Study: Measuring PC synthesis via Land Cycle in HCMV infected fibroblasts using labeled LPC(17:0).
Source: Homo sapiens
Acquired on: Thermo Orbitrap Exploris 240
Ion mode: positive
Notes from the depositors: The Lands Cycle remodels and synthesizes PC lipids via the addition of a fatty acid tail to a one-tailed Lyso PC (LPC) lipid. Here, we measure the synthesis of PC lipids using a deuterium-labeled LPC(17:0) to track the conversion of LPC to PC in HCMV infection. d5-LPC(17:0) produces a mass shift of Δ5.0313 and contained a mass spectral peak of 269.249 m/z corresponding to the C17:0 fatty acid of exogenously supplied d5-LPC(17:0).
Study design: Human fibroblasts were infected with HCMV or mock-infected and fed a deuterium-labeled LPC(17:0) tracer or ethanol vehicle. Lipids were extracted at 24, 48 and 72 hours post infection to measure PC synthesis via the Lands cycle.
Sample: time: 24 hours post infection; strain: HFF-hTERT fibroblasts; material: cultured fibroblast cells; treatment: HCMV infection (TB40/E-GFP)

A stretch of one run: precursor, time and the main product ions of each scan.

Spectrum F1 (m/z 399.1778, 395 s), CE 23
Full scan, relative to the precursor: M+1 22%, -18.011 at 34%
[116.1069, 1] [134.1173, 1] [228.9632, 1] [265.8016, 1] [272.8580, 1] [282.8256, 1] [346.6694, 1] [349.2987, 1] [380.3513, 1] [381.3555, 1] [399.1776, 100]

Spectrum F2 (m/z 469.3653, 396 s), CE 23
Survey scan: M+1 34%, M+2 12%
[66.8903, 2] [216.8289, 2] [228.9650, 3] [469.3658, 100]

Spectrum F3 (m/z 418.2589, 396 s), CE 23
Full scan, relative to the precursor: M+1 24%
[63.5830, 81] [79.3392, 100] [79.5778, 98] [124.1425, 94] [142.9067, 85] [143.3170, 94] [279.6594, 96] [300.5219, 87] [343.7498, 87]

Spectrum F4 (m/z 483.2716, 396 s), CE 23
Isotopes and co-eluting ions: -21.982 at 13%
[89.0600, 64] [111.8619, 56] [114.1446, 53] [133.0862, 60] [223.1731, 50] [228.9612, 85] [228.9732, 60] [402.8099, 66] [467.3582, 100]

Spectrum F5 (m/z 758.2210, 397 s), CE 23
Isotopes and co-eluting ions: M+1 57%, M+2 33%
[149.0449, 10] [167.0556, 6] [184.0733, 33] [202.0892, 9] [207.9985, 6] [221.0837, 23] [225.0437, 12] [228.9646, 7] [239.0953, 19] [281.0512, 47] [282.7435, 6] [294.2439, 6] [295.1021, 9] [299.0616, 100] [341.0191, 19] [355.0698, 48] [359.0280, 34] [368.1697, 6] [415.0370, 49] [429.0887, 75] [481.1862, 6] [503.1086, 59] [725.2955, 5] [758.2196, 11]

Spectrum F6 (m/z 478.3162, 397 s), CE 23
[64.0544, 49] [202.0894, 100] [250.2522, 83] [339.9034, 52] [421.4593, 49] [423.1246, 50]

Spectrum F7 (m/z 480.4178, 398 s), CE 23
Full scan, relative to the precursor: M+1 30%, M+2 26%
[55.0298, 46] [102.9655, 50] [202.0893, 89] [210.1495, 100] [212.0694, 50]

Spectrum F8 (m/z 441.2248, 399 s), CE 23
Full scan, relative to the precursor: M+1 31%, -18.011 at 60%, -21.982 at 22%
[115.0131, 1] [126.8507, 1] [166.0309, 1] [228.9614, 1] [328.9741, 1] [441.2242, 100]

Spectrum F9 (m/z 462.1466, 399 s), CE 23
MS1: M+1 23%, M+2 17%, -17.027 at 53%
[52.5519, 61] [53.1001, 59] [54.4156, 61] [63.6569, 76] [98.6313, 76] [116.5987, 67] [122.2653, 72] [131.6253, 62] [136.2874, 72] [175.5964, 75] [209.6166, 66] [342.4902, 67] [430.0883, 100] [440.6169, 65]

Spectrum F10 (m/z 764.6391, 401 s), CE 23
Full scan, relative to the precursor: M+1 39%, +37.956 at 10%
[102.1277, 1] [184.0735, 3] [482.3847, 1] [500.3943, 5] [764.6385, 100]

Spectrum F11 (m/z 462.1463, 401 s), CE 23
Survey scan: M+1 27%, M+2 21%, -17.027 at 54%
[137.9778, 43] [159.0960, 39] [173.1600, 46] [228.9703, 100] [313.8916, 42]

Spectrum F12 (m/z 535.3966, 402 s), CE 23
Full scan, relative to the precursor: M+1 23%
[369.2998, 1] [535.3962, 100]

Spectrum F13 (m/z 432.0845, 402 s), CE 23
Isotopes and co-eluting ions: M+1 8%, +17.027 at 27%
[51.0128, 1] [65.0232, 1] [73.0468, 15] [74.0463, 3] [75.0436, 3] [91.0573, 9] [92.0569, 2] [93.0542, 3] [97.8670, 1] [122.0552, 1] [149.0447, 8] [150.0441, 3] [151.0418, 3] [167.0553, 4] [168.0551, 3] [169.0522, 3] [183.1723, 1] [226.0426, 2] [227.0398, 1] [342.0186, 8] [343.0148, 16] [344.0152, 34] [359.0281, 3] [360.0288, 27] [360.8374, 1] [361.0261, 40] [362.0263, 100] [432.0868, 89]

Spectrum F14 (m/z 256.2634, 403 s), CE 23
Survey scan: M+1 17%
[256.2629, 100]

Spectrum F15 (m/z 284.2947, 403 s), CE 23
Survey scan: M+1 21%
[284.2943, 100]

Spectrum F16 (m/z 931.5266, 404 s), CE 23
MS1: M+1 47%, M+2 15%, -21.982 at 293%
[286.9902, 21] [647.2535, 1] [667.5274, 1] [931.5266, 100]

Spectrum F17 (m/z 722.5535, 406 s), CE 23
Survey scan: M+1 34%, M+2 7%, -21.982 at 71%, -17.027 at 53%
[184.0733, 4] [722.5526, 100]

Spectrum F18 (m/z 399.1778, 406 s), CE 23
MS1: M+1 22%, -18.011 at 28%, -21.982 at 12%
[53.0646, 1] [57.0699, 2] [81.0699, 2] [81.1002, 1] [83.0693, 1] [116.1069, 2] [118.9007, 1] [127.1118, 2] [128.1151, 1] [134.1174, 2] [155.1431, 1] [156.1463, 1] [235.0127, 1] [251.0705, 1] [321.9792, 1] [380.3524, 1] [381.3542, 1] [399.1775, 100]

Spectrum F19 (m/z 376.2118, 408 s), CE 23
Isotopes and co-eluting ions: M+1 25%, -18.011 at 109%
[70.9974, 40] [98.8647, 44] [188.1331, 33] [190.1217, 38] [228.9641, 77] [358.2092, 40] [376.2114, 100]

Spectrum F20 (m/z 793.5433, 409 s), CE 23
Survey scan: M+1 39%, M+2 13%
[86.0963, 3] [184.0732, 11] [185.0767, 1] [202.0895, 1] [542.4907, 5] [666.4823, 46] [667.4868, 2] [725.5557, 100] [726.5592, 4] [793.5383, 6]

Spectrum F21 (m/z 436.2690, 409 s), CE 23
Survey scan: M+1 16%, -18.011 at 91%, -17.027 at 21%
[97.8612, 61] [198.0715, 73] [215.1024, 59] [228.9689, 100] [289.3029, 61] [353.1200, 64]

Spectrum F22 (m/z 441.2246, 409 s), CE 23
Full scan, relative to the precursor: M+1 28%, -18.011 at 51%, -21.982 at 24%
[68.0979, 1] [87.9715, 1] [157.8399, 1] [180.2251, 1] [228.9667, 1] [441.2245, 100]

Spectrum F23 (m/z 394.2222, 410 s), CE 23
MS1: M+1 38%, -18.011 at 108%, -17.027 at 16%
[54.9866, 100] [62.9373, 84] [157.8054, 93] [284.7653, 83] [292.9647, 77]

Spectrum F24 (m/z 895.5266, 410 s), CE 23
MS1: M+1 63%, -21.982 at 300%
[96.0700, 1] [121.8441, 1] [147.0907, 1] [181.9159, 1] [209.1248, 1] [282.9999, 1] [283.0195, 4] [283.1796, 1] [286.9902, 15] [333.2571, 1] [346.6966, 1] [580.6872, 1] [666.4831, 4] [725.5545, 6] [726.5587, 1] [726.8104, 1] [895.5262, 100]

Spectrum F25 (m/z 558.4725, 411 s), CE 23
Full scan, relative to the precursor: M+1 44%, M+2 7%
[132.9978, 39] [133.0859, 60] [153.9763, 42] [173.8001, 50] [186.9837, 67] [228.9705, 91] [369.3004, 47] [397.3318, 55] [475.6729, 42] [504.8297, 49] [556.4633, 44] [558.4656, 100]

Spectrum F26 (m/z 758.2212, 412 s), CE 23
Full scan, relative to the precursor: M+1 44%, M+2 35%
[86.0966, 2] [104.1071, 2] [126.8769, 2] [143.1859, 2] [149.0450, 6] [167.0558, 3] [184.0733, 100] [185.0767, 16] [211.0484, 2] [221.0843, 9] [225.0431, 6] [228.9595, 2] [228.9710, 3] [239.0954, 7] [240.1348, 2] [281.0508, 23] [295.1026, 3] [299.0618, 38] [341.0185, 7] [355.0695, 21] [359.0280, 13] [369.1228, 2] [415.0373, 19] [429.0886, 23] [503.1069, 24] [699.4872, 2] [721.3491, 2] [758.2218, 2]

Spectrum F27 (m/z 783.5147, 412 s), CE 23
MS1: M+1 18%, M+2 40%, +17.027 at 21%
[86.0965, 3] [120.9662, 3] [161.8147, 1] [184.0733, 19] [202.0895, 3] [207.9981, 100] [273.1238, 2] [341.3065, 2] [475.0497, 1] [482.6910, 1] [489.1940, 1] [543.4933, 3] [555.3361, 1] [577.5185, 24] [599.5007, 10] [643.4700, 2] [666.4833, 4] [667.4857, 20] [668.7612, 1] [697.4763, 9] [700.4058, 2] [725.5590, 3] [726.5596, 51] [745.1120, 1] [745.7939, 1]

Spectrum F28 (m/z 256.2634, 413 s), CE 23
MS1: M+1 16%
[256.2632, 100]

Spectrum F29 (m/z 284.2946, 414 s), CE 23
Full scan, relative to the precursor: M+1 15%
[284.2945, 100]

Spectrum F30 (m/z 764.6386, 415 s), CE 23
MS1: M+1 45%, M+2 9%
[102.1277, 3] [184.0733, 8] [228.9686, 1] [339.2897, 1] [482.3847, 1] [500.3950, 5] [579.5250, 4] [581.4584, 1] [623.5020, 13] [624.5060, 2] [663.4512, 1] [705.4443, 1] [764.6391, 100]

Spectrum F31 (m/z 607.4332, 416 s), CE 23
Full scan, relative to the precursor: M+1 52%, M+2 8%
[104.9597, 12] [106.8484, 13] [108.9162, 14] [228.9617, 31] [367.3731, 14] [422.3287, 14] [439.2008, 16] [495.2669, 27] [551.3276, 31] [607.4379, 100]

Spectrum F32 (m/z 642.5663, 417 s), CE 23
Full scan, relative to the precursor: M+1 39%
[85.1013, 39] [155.0193, 37] [191.1070, 61] [203.1792, 45] [228.9655, 52] [253.8388, 42] [325.1810, 41] [355.3207, 82] [356.3249, 100]

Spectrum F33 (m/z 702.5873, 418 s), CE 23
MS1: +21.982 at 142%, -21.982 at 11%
[184.0734, 100] [522.5246, 3] [540.5343, 1] [561.4877, 3] [685.5647, 1]

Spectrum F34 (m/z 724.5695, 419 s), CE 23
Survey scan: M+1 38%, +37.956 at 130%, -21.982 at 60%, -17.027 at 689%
[86.0963, 4] [164.0085, 1] [184.0735, 27] [185.0771, 4] [283.9327, 1] [361.2743, 3] [364.2606, 1] [459.2973, 1] [525.9422, 1] [542.4905, 13] [580.9740, 1] [666.4828, 48] [681.4423, 1] [724.5689, 100]

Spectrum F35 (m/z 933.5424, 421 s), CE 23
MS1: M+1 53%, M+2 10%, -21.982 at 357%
[286.9901, 19] [629.5487, 1] [649.2717, 1] [933.5421, 100]

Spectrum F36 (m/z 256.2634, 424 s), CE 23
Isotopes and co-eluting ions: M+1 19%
[256.2631, 100]

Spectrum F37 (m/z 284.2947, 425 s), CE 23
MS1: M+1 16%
[284.2946, 100]

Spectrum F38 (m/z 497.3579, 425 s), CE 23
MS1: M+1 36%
[83.9098, 1] [103.1128, 1] [105.9961, 1] [129.0134, 2] [202.0661, 2] [228.9705, 2] [245.2763, 1] [441.2173, 1] [497.3569, 100]

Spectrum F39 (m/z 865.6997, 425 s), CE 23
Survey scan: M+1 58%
[184.0735, 2] [202.0895, 1] [355.0699, 1] [356.0721, 1] [605.5515, 2] [680.5001, 1] [739.5710, 1] [797.4902, 1] [808.4860, 1] [865.7019, 100]

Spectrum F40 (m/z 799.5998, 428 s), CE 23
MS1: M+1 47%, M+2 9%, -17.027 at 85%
[184.0732, 100] [195.0029, 8] [207.9981, 7] [592.5377, 1] [605.5487, 2] [627.5347, 1] [739.5715, 1] [799.6084, 19]

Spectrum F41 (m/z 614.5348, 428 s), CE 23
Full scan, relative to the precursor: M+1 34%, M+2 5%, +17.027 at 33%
[103.1199, 43] [118.8579, 40] [189.9605, 53] [202.0893, 62] [225.0343, 40] [358.1294, 43] [359.0679, 62] [415.2550, 60] [486.9346, 41] [587.7717, 46] [614.5264, 100]

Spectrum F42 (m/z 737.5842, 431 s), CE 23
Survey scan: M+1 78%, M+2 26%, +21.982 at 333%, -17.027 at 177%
[184.0732, 100] [737.5837, 23]

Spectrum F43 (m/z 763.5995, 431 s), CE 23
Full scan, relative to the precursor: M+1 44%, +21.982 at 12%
[164.0085, 1] [184.0733, 100] [185.0771, 1] [578.5225, 5] [622.4884, 3] [623.5016, 3] [720.4634, 3] [763.5970, 24]

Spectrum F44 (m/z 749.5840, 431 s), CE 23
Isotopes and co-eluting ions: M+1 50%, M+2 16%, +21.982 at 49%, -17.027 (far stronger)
[184.0732, 100] [359.2572, 1] [364.2610, 1] [385.2730, 3] [386.2772, 3] [749.5820, 23]

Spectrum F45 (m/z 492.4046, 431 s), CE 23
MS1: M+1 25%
[57.9765, 57] [70.0822, 46] [109.8995, 41] [184.8551, 45] [185.9473, 48] [198.7928, 56] [228.2506, 50] [228.9621, 100] [228.9751, 61] [388.0409, 45]

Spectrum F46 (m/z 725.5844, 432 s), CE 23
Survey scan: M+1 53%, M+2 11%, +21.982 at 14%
[86.0964, 2] [164.0085, 3] [184.0732, 100] [361.2734, 6] [362.2768, 8] [364.2608, 3] [365.2641, 2] [542.4894, 5] [585.4841, 2] [666.4824, 21] [683.4618, 3] [725.5815, 29]

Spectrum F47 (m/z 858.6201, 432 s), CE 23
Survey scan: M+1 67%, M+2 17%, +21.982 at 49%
[96.8719, 2] [146.9824, 2] [184.0736, 15] [207.9982, 41] [263.8152, 2] [346.9836, 2] [361.2733, 16] [364.2639, 3] [651.5364, 8] [673.5166, 26] [771.4894, 100] [772.4976, 9]

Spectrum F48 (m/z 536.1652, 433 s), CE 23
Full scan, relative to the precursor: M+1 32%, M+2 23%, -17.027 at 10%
[73.0468, 2] [149.0448, 13] [167.0553, 8] [221.0843, 6] [223.0634, 6] [239.0948, 6] [281.0508, 41] [297.0827, 3] [299.0615, 100] [300.0614, 1] [326.9665, 1] [339.0929, 1] [341.0175, 5] [341.1076, 1] [344.9757, 3] [359.0282, 12] [415.0364, 45] [416.0359, 1] [503.1070, 39] [504.1083, 1] [519.1382, 6] [536.1635, 2]

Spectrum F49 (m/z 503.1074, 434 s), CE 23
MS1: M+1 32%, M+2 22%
[73.0469, 7] [91.0575, 4] [147.0658, 3] [149.0450, 37] [163.0602, 1] [167.0556, 24] [221.0845, 11] [239.0952, 11] [281.0512, 42] [299.0619, 100] [300.0627, 1] [326.9657, 4] [339.0932, 1] [341.0181, 10] [341.1089, 1] [344.9767, 15] [359.0288, 24] [415.0369, 87] [416.0361, 1] [433.0475, 1] [503.1078, 18]

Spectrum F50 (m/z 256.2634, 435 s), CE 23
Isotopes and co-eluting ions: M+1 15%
[256.2627, 100]

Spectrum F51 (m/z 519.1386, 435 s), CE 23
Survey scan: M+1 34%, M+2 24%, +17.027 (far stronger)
[73.0468, 5] [91.0574, 4] [147.0657, 2] [149.0448, 26] [167.0554, 15] [221.0842, 7] [223.0636, 8] [225.0429, 2] [239.0948, 8] [281.0510, 42] [297.0821, 2] [299.0616, 100] [300.0622, 3] [313.0765, 1] [326.9653, 3] [339.0922, 1] [341.0171, 5] [341.1085, 2] [344.9761, 11] [355.0678, 1] [359.0284, 17] [415.0364, 50] [416.0361, 1] [503.1060, 4]
